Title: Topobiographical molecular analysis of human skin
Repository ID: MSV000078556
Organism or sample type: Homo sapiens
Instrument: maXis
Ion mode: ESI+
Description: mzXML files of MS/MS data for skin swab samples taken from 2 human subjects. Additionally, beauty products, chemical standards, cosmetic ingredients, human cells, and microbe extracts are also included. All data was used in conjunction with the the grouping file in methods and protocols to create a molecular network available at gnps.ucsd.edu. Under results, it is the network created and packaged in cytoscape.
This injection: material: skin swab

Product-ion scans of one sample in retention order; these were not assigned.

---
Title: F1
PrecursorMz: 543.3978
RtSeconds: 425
data:
  111.040: 0.02
  129.055: 0.02
  133.086: 0.06
  177.114: 0.02
  183.103: 0.02
  254.140: 0.02
  255.192: 0.03
  273.168: 0.07
  274.175: 0.03
  281.244: 0.02
  285.276: 0.02
  295.688: 0.02
  327.253: 0.06
  329.298: 0.02
  330.233: 0.02
  331.168: 0.02
  379.216: 0.02
  401.219: 0.02
  436.774: 0.03
  473.315: 0.02
  507.506: 0.02
  509.993: 0.02
  519.003: 0.02
  525.372: 0.03
  526.870: 0.02
  527.352: 0.04
  527.991: 0.02
  528.360: 0.04
  534.883: 0.33
  535.386: 0.12
  535.885: 0.07
  536.388: 0.03
  537.361: 0.08
  537.864: 0.04
  543.396: 1.00

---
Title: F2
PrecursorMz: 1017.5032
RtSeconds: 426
data:
  105.033: 0.10
  111.042: 0.05
  123.041: 0.04
  177.090: 0.11
  201.111: 0.07
  202.118: 0.03
  222.745: 0.03
  223.101: 0.03
  423.197: 0.05
  441.200: 0.04
  442.202: 0.03
  477.235: 0.05
  495.260: 0.03
  545.239: 0.04
  549.378: 0.03
  599.279: 0.03
  600.285: 0.05
  601.324: 0.03
  617.285: 0.03
  641.305: 0.04
  642.328: 0.04
  695.373: 0.07
  696.357: 0.04
  742.680: 0.03
  745.348: 0.07
  799.385: 0.06
  800.383: 0.03
  802.438: 0.04
  841.419: 0.03
  895.473: 0.03
  896.461: 0.03
  970.761: 0.03
  1013.555: 0.06
  1014.540: 0.05
  1015.483: 0.20
  1017.502: 1.00

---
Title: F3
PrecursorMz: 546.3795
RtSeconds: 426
data:
  95.088: 0.06
  129.054: 0.08
  133.085: 0.08
  177.108: 0.17
  201.110: 0.11
  227.129: 0.11
  243.152: 0.10
  246.141: 0.07
  273.167: 0.17
  274.168: 0.08
  289.158: 0.12
  327.252: 0.31
  328.252: 0.07
  401.216: 0.18
  436.773: 0.10
  456.335: 0.08
  501.330: 0.07
  525.383: 0.06
  527.356: 0.16
  528.362: 0.10
  528.878: 0.06
  534.881: 0.17
  535.381: 0.51
  535.882: 0.26
  537.360: 0.20
  537.861: 0.22
  543.340: 0.08
  543.394: 1.00
  543.897: 0.87
  544.399: 0.33
  546.375: 0.77

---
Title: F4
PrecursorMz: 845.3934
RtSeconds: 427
data:
  97.082: 0.01
  105.033: 0.05
  105.064: 0.01
  137.097: 0.02
  149.063: 0.01
  177.091: 0.12
  178.092: 0.03
  201.108: 0.01
  202.112: 0.02
  221.116: 0.01
  233.075: 0.01
  255.155: 0.02
  301.165: 0.02
  365.132: 0.03
  377.191: 0.02
  469.197: 0.03
  501.275: 0.02
  503.311: 0.02
  518.260: 0.01
  523.244: 0.02
  524.274: 0.01
  545.228: 0.03
  546.235: 0.02
  623.294: 0.01
  723.353: 0.02
  746.569: 0.01
  747.558: 0.02
  748.556: 0.02
  751.513: 0.04
  752.527: 0.01
  753.501: 0.02
  799.393: 0.02
  841.440: 0.04
  842.452: 0.07
  843.449: 0.02
  845.392: 1.00

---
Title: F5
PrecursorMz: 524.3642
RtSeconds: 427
data:
  105.032: 0.07
  133.082: 0.18
  171.101: 0.11
  177.088: 0.11
  177.111: 0.17
  223.143: 0.08
  254.140: 0.07
  333.193: 0.08
  374.271: 0.09
  375.187: 0.10
  399.177: 0.08
  414.755: 0.09
  471.331: 0.07
  505.354: 0.07
  508.378: 0.07
  512.871: 0.67
  513.190: 0.07
  513.373: 0.55
  513.877: 0.11
  515.345: 0.34
  515.851: 0.21
  516.350: 0.09
  521.213: 0.76
  521.320: 0.07
  521.382: 0.95
  521.885: 1.00
  522.214: 0.56
  522.387: 0.39
  524.361: 0.68

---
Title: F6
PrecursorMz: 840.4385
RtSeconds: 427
data:
  101.059: 0.13
  105.032: 0.39
  111.044: 0.27
  121.100: 0.13
  123.044: 0.14
  137.095: 0.14
  147.077: 0.13
  168.988: 0.15
  177.091: 0.83
  177.118: 0.12
  183.101: 0.16
  189.045: 0.13
  189.882: 0.12
  193.118: 0.14
  201.108: 0.12
  222.081: 0.12
  255.165: 0.13
  258.187: 0.13
  301.093: 0.12
  301.163: 0.65
  377.190: 0.19
  417.774: 0.16
  443.356: 0.13
  495.247: 0.18
  501.267: 0.28
  505.244: 0.15
  514.506: 0.13
  577.298: 0.37
  581.144: 0.16
  581.374: 0.19
  591.808: 0.14
  677.516: 0.16
  709.446: 0.13
  746.551: 0.17
  838.487: 0.13
  840.437: 1.00

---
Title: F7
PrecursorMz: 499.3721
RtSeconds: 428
data:
  101.059: 0.03
  102.064: 0.03
  105.032: 0.19
  111.042: 0.20
  111.072: 0.05
  129.053: 0.06
  133.085: 0.06
  177.090: 1.00
  178.092: 0.21
  183.100: 0.04
  195.102: 0.04
  201.111: 0.31
  202.120: 0.04
  228.133: 0.19
  251.092: 0.03
  255.158: 0.06
  273.168: 0.17
  274.172: 0.05
  328.188: 0.16
  328.688: 0.06
  333.186: 0.03
  377.193: 0.13
  393.259: 0.04
  395.229: 0.04
  401.218: 0.20
  402.224: 0.07
  403.221: 0.04
  428.237: 0.05
  443.298: 0.03
  473.271: 0.12
  490.857: 0.43
  491.360: 0.19
  491.862: 0.14
  493.335: 0.16
  493.835: 0.12
  499.370: 0.52

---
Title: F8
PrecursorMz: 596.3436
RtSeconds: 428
data:
  99.043: 0.07
  101.059: 0.15
  105.031: 0.17
  111.044: 0.19
  112.045: 0.05
  117.071: 0.06
  123.046: 0.06
  129.053: 0.17
  148.126: 0.06
  176.955: 0.07
  177.090: 1.00
  178.087: 0.10
  179.093: 0.12
  183.106: 0.07
  193.126: 0.05
  201.111: 0.06
  257.067: 0.07
  257.173: 0.45
  258.176: 0.11
  259.178: 0.10
  276.202: 0.06
  377.192: 0.45
  378.198: 0.17
  401.215: 0.11
  403.232: 0.09
  442.185: 0.06
  457.276: 0.21
  458.285: 0.13
  473.265: 0.10
  505.247: 0.12
  546.381: 0.06
  581.406: 0.06
  593.230: 0.11
  593.372: 0.06
  594.358: 0.07
  596.343: 0.11

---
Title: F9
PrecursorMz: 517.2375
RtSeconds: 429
data:
  101.057: 0.02
  105.033: 0.16
  111.043: 0.05
  123.043: 0.03
  129.052: 0.05
  165.092: 0.02
  177.090: 0.31
  178.093: 0.06
  183.099: 0.04
  185.012: 0.02
  201.112: 0.11
  239.057: 0.04
  241.070: 0.02
  255.157: 0.02
  257.069: 0.09
  273.170: 0.06
  275.079: 0.11
  329.126: 0.02
  347.133: 0.03
  361.089: 0.04
  362.093: 0.02
  377.192: 0.04
  379.107: 0.06
  385.116: 0.04
  397.722: 0.03
  400.201: 0.03
  401.215: 0.05
  439.162: 0.09
  448.228: 0.04
  448.740: 0.02
  457.172: 0.19
  458.178: 0.03
  509.256: 0.02
  515.258: 0.04
  515.360: 0.03
  517.238: 1.00

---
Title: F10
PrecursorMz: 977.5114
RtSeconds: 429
data:
  101.059: 0.02
  105.032: 0.09
  109.099: 0.01
  111.043: 0.12
  112.045: 0.01
  123.038: 0.01
  129.054: 0.06
  131.086: 0.02
  137.095: 0.03
  148.082: 0.01
  155.105: 0.02
  165.086: 0.02
  176.152: 0.02
  177.090: 0.21
  178.095: 0.06
  183.101: 0.09
  193.092: 0.02
  195.101: 0.01
  201.111: 0.12
  209.152: 0.01
  221.083: 0.01
  255.159: 0.07
  273.166: 0.02
  311.146: 0.03
  377.194: 0.12
  378.195: 0.03
  379.101: 0.01
  379.207: 0.02
  577.296: 0.07
  578.308: 0.04
  601.344: 0.03
  705.349: 0.02
  777.402: 0.02
  818.985: 0.01
  906.421: 0.01
  977.511: 1.00

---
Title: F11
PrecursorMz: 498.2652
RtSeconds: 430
data:
  101.060: 0.05
  105.031: 0.11
  111.042: 0.12
  123.043: 0.04
  129.054: 0.10
  177.090: 1.00
  178.095: 0.15
  201.112: 0.34
  202.116: 0.04
  203.114: 0.03
  228.134: 0.19
  273.168: 0.23
  274.171: 0.05
  328.187: 0.17
  328.688: 0.06
  337.190: 0.05
  367.182: 0.04
  377.193: 0.14
  378.198: 0.05
  383.206: 0.04
  401.218: 0.21
  402.215: 0.05
  428.736: 0.05
  473.277: 0.15
  474.267: 0.04
  483.308: 0.03
  496.386: 0.08

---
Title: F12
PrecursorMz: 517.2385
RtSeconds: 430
data:
  105.033: 0.15
  109.104: 0.04
  111.045: 0.14
  123.046: 0.07
  126.945: 0.04
  141.111: 0.10
  177.091: 0.96
  178.092: 0.15
  183.099: 0.05
  201.109: 0.21
  227.122: 0.04
  235.104: 0.04
  257.069: 0.09
  273.169: 0.08
  275.078: 0.12
  321.097: 0.04
  348.684: 0.04
  377.196: 0.16
  385.120: 0.05
  400.197: 0.06
  400.696: 0.06
  401.217: 0.06
  439.168: 0.09
  441.176: 0.04
  448.232: 0.08
  457.171: 0.22
  458.169: 0.07
  460.179: 0.05
  473.269: 0.04
  498.786: 0.04
  499.224: 0.10
  499.323: 0.06
  509.260: 0.05
  515.258: 0.10
  515.361: 0.07
  517.236: 1.00

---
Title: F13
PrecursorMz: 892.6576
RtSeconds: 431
data:
  111.045: 0.04
  117.086: 0.02
  123.045: 0.02
  133.088: 0.02
  135.114: 0.03
  177.085: 0.04
  177.112: 0.03
  229.128: 0.02
  231.076: 0.02
  239.244: 0.02
  241.257: 0.02
  254.987: 0.02
  271.134: 0.02
  274.172: 0.02
  277.062: 0.02
  285.277: 0.05
  336.985: 0.02
  349.222: 0.03
  391.282: 0.02
  417.188: 0.03
  419.218: 0.02
  495.259: 0.04
  515.368: 0.03
  523.410: 0.02
  533.355: 0.02
  551.286: 0.02
  618.295: 0.02
  619.268: 0.02
  671.333: 0.03
  817.417: 0.03
  875.629: 0.06
  876.645: 0.04
  889.459: 0.20
  890.461: 0.16
  890.569: 0.03
  892.655: 1.00

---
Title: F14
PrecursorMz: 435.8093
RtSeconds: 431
data:
  105.034: 0.12
  125.132: 0.08
  136.999: 0.19
  154.026: 0.27
  177.092: 0.12
  210.112: 0.10
  218.249: 0.08
  232.126: 0.15
  251.045: 0.27
  276.158: 0.11
  277.095: 0.13
  281.053: 0.13
  285.282: 0.15
  294.181: 0.19
  295.179: 0.08
  295.691: 0.14
  318.194: 0.13
  327.205: 0.11
  329.186: 0.18
  329.685: 0.14
  377.182: 0.16
  416.305: 0.08
  416.806: 0.12
  421.296: 0.09
  424.817: 0.24
  425.320: 0.50
  425.820: 0.17
  427.295: 1.00
  427.797: 0.41
  428.300: 0.15
  433.290: 0.10
  433.330: 0.23
  433.837: 0.12
  435.807: 0.74

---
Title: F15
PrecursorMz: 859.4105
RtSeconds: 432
data:
  105.032: 0.02
  111.042: 0.01
  115.075: 0.01
  116.076: 0.01
  123.043: 0.01
  177.090: 0.07
  178.094: 0.01
  183.102: 0.01
  201.109: 0.01
  255.158: 0.01
  315.179: 0.01
  316.180: 0.01
  337.157: 0.01
  345.128: 0.01
  377.192: 0.01
  378.201: 0.02
  379.197: 0.01
  423.196: 0.01
  483.220: 0.03
  515.286: 0.01
  516.284: 0.01
  537.264: 0.01
  538.267: 0.01
  545.233: 0.04
  579.305: 0.01
  599.280: 0.02
  683.316: 0.01
  737.369: 0.01
  738.373: 0.01
  745.341: 0.02
  746.348: 0.01
  799.397: 0.01
  855.452: 0.04
  856.461: 0.03
  857.457: 0.01
  859.408: 1.00

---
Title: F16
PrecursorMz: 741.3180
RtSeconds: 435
data:
  95.081: 0.04
  99.043: 0.04
  163.070: 0.04
  171.098: 0.03
  173.093: 0.03
  177.105: 0.03
  181.118: 0.04
  201.111: 0.03
  203.186: 0.03
  285.131: 0.03
  318.870: 0.03
  325.292: 0.03
  329.873: 0.03
  340.908: 0.03
  355.279: 0.03
  365.135: 1.00
  366.139: 0.15
  367.142: 0.05
  391.919: 0.03
  395.679: 0.03
  423.736: 0.03
  427.244: 0.03
  432.824: 0.03
  444.085: 0.05
  581.366: 0.04
  615.444: 0.05
  693.447: 0.04
  694.450: 0.03
  724.447: 0.03
  737.323: 0.03
  737.472: 0.05
  738.297: 0.12
  738.488: 0.08
  738.534: 0.07
  739.484: 0.06
  739.522: 0.05

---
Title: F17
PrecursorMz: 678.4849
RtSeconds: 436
data:
  92.981: 0.01
  135.093: 0.02
  141.125: 0.01
  149.051: 0.02
  150.087: 0.02
  171.101: 0.01
  173.096: 0.01
  177.093: 0.02
  195.140: 0.02
  203.076: 0.02
  215.088: 0.02
  285.276: 0.01
  303.144: 0.01
  321.114: 0.02
  335.221: 0.02
  337.103: 0.08
  338.107: 0.02
  365.134: 0.24
  366.135: 0.08
  375.197: 0.02
  379.199: 0.02
  417.274: 0.02
  453.325: 0.03
  483.296: 0.02
  483.370: 0.02
  490.790: 0.02
  501.277: 0.02
  505.249: 0.02
  542.281: 0.02
  658.501: 0.02
  674.530: 0.04
  675.375: 0.02
  675.532: 0.03
  676.528: 0.03
  676.896: 0.02
  678.483: 1.00

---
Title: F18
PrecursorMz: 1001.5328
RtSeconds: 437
data:
  93.073: 0.03
  101.060: 0.14
  108.091: 0.03
  109.067: 0.03
  111.043: 0.34
  112.045: 0.04
  129.052: 0.21
  137.095: 0.05
  147.079: 0.04
  177.091: 0.04
  191.019: 0.04
  201.111: 0.56
  202.117: 0.09
  215.027: 0.03
  255.159: 0.12
  256.164: 0.06
  269.111: 0.04
  273.165: 0.08
  329.112: 0.03
  361.163: 0.03
  369.145: 0.18
  370.150: 0.03
  379.110: 0.07
  401.214: 0.16
  402.202: 0.03
  402.228: 0.03
  433.147: 0.03
  561.204: 0.04
  601.322: 0.04
  602.333: 0.04
  656.313: 0.04
  718.316: 0.05
  719.820: 0.03
  720.317: 0.03
  749.348: 0.04
  1001.530: 1.00

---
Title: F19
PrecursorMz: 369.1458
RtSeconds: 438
data:
  105.033: 0.23
  106.040: 0.05
  111.015: 0.02
  111.044: 0.02
  123.045: 0.04
  139.001: 0.02
  141.022: 0.02
  145.011: 0.02
  152.093: 0.02
  160.989: 0.02
  161.998: 0.02
  167.003: 0.03
  177.089: 0.18
  178.095: 0.02
  179.006: 0.02
  179.102: 0.02
  185.010: 0.03
  187.030: 0.03
  201.114: 0.02
  203.024: 0.03
  239.059: 0.04
  241.077: 0.02
  257.067: 0.05
  258.073: 0.05
  263.057: 0.02
  269.069: 0.02
  275.076: 0.03
  281.070: 0.03
  289.035: 0.03
  308.127: 0.02
  311.113: 0.02
  342.015: 0.02
  343.089: 0.02
  361.091: 0.06
  362.100: 0.02
  369.145: 1.00

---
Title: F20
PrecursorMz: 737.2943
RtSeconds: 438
data:
  105.031: 0.02
  111.042: 0.02
  143.102: 0.02
  155.104: 0.02
  177.088: 0.09
  193.967: 0.02
  194.984: 0.02
  227.131: 0.02
  229.098: 0.02
  259.000: 0.02
  291.054: 0.02
  376.056: 0.02
  377.194: 0.03
  378.130: 0.02
  378.192: 0.01
  378.222: 0.02
  386.151: 0.02
  388.279: 0.02
  394.071: 0.03
  399.270: 0.02
  400.081: 0.02
  442.244: 0.02
  486.093: 0.03
  577.296: 0.02
  578.299: 0.02
  594.172: 0.06
  595.181: 0.04
  735.496: 0.03
  737.291: 1.00

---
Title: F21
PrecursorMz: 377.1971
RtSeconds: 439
data:
  105.033: 0.28
  106.035: 0.04
  111.043: 0.04
  123.042: 0.02
  147.065: 0.02
  152.061: 0.04
  153.069: 0.02
  177.090: 0.50
  178.090: 0.04
  183.101: 0.07
  201.111: 0.05
  204.074: 0.02
  250.084: 0.02
  251.045: 0.25
  252.049: 0.05
  255.158: 0.03
  375.205: 0.08
  377.195: 1.00

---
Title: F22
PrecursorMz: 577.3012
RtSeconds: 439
data:
  101.059: 0.10
  105.033: 0.09
  111.043: 0.18
  129.054: 0.14
  177.090: 0.31
  178.094: 0.04
  201.111: 0.10
  202.114: 0.05
  215.134: 0.04
  269.210: 0.05
  273.169: 0.66
  274.171: 0.14
  327.254: 0.09
  341.267: 1.00
  342.271: 0.18
  359.277: 0.10
  377.194: 0.04
  401.214: 0.54
  402.217: 0.05
  403.223: 0.04
  415.229: 0.05
  416.235: 0.04
  469.317: 0.03
  487.326: 0.05
  541.372: 0.37
  542.373: 0.14
  543.381: 0.04
  559.385: 0.39
  560.386: 0.13
  561.394: 0.03
  577.300: 0.44

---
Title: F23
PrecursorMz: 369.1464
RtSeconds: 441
data:
  104.911: 0.03
  105.033: 0.20
  106.036: 0.04
  116.050: 0.03
  117.000: 0.04
  123.042: 0.09
  129.057: 0.04
  135.118: 0.03
  160.990: 0.05
  165.034: 0.03
  177.089: 0.14
  178.089: 0.05
  185.018: 0.04
  193.156: 0.04
  215.021: 0.03
  215.059: 0.04
  217.090: 0.04
  221.031: 0.03
  239.053: 0.04
  251.058: 0.04
  257.066: 0.06
  269.067: 0.03
  273.019: 0.03
  275.082: 0.06
  281.061: 0.03
  285.135: 0.03
  290.314: 0.04
  293.286: 0.03
  295.315: 0.03
  331.221: 0.04
  361.092: 0.05
  363.109: 0.03
  366.142: 0.03
  367.145: 0.06
  367.210: 0.06
  369.146: 1.00

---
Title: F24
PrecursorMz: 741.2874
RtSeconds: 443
data:
  101.058: 0.10
  105.032: 0.11
  111.042: 0.21
  115.073: 0.06
  129.055: 0.16
  147.087: 0.07
  177.090: 0.08
  178.091: 0.10
  183.109: 0.09
  201.109: 0.37
  202.125: 0.09
  227.119: 0.07
  251.044: 0.13
  255.195: 0.14
  275.103: 0.07
  327.249: 0.18
  349.169: 0.06
  353.282: 0.09
  365.135: 1.00
  366.135: 0.19
  367.139: 0.07
  369.295: 0.41
  397.203: 0.07
  401.217: 0.23
  473.302: 0.16
  474.313: 0.07
  511.249: 0.07
  527.361: 0.09
  529.264: 0.13
  546.683: 0.08
  601.315: 0.16
  655.399: 0.08
  673.415: 0.16
  737.272: 0.09
  738.283: 0.07
  741.289: 0.97

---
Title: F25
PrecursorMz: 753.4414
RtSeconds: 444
data:
  105.032: 0.03
  111.044: 0.03
  163.074: 0.06
  201.113: 0.03
  251.045: 0.13
  347.314: 0.13
  364.338: 0.08
  365.135: 1.00
  366.138: 0.22
  753.440: 0.99

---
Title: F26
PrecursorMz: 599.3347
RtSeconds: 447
data:
  101.058: 0.03
  105.032: 0.14
  106.038: 0.05
  111.042: 0.04
  177.089: 0.44
  178.094: 0.03
  265.085: 0.08
  309.278: 0.07
  337.140: 0.04
  338.140: 0.03
  377.194: 1.00
  378.197: 0.19
  379.198: 0.04
  405.233: 0.04
  477.300: 0.04
  596.384: 0.08
  597.388: 0.06

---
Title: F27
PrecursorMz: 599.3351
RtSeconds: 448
data:
  105.033: 0.16
  106.035: 0.04
  111.043: 0.04
  123.042: 0.05
  137.036: 0.03
  177.090: 0.35
  178.095: 0.06
  247.073: 0.04
  265.083: 0.11
  309.275: 0.05
  377.194: 1.00
  378.198: 0.27
  379.202: 0.04
  596.379: 0.10
  597.381: 0.07

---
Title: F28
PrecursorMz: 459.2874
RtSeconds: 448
data:
  145.121: 0.40
  146.124: 0.11
  175.012: 0.13
  199.021: 0.12
  201.030: 0.05
  217.030: 0.07
  228.008: 0.06
  261.219: 0.10
  263.065: 0.07
  269.144: 0.03
  273.093: 0.05
  288.255: 0.04
  305.250: 0.04
  307.262: 0.03
  307.972: 0.06
  309.975: 0.04
  315.143: 0.04
  315.181: 0.04
  319.129: 1.00
  320.132: 0.18
  415.189: 0.13
  416.189: 0.05
  457.314: 0.04
  457.344: 0.07
  459.284: 0.27

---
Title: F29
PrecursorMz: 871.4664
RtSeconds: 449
data:
  185.114: 0.10
  341.112: 0.51
  342.114: 0.05
  481.268: 1.00
  482.271: 0.25
  483.274: 0.05

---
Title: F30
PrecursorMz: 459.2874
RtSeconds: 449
data:
  145.122: 0.41
  146.123: 0.05
  175.013: 0.16
  199.022: 0.03
  201.026: 0.03
  217.031: 0.03
  263.064: 0.08
  319.129: 1.00
  320.133: 0.25
  371.224: 0.03
  415.189: 0.05
  416.191: 0.05
  457.314: 0.06
  459.285: 0.26
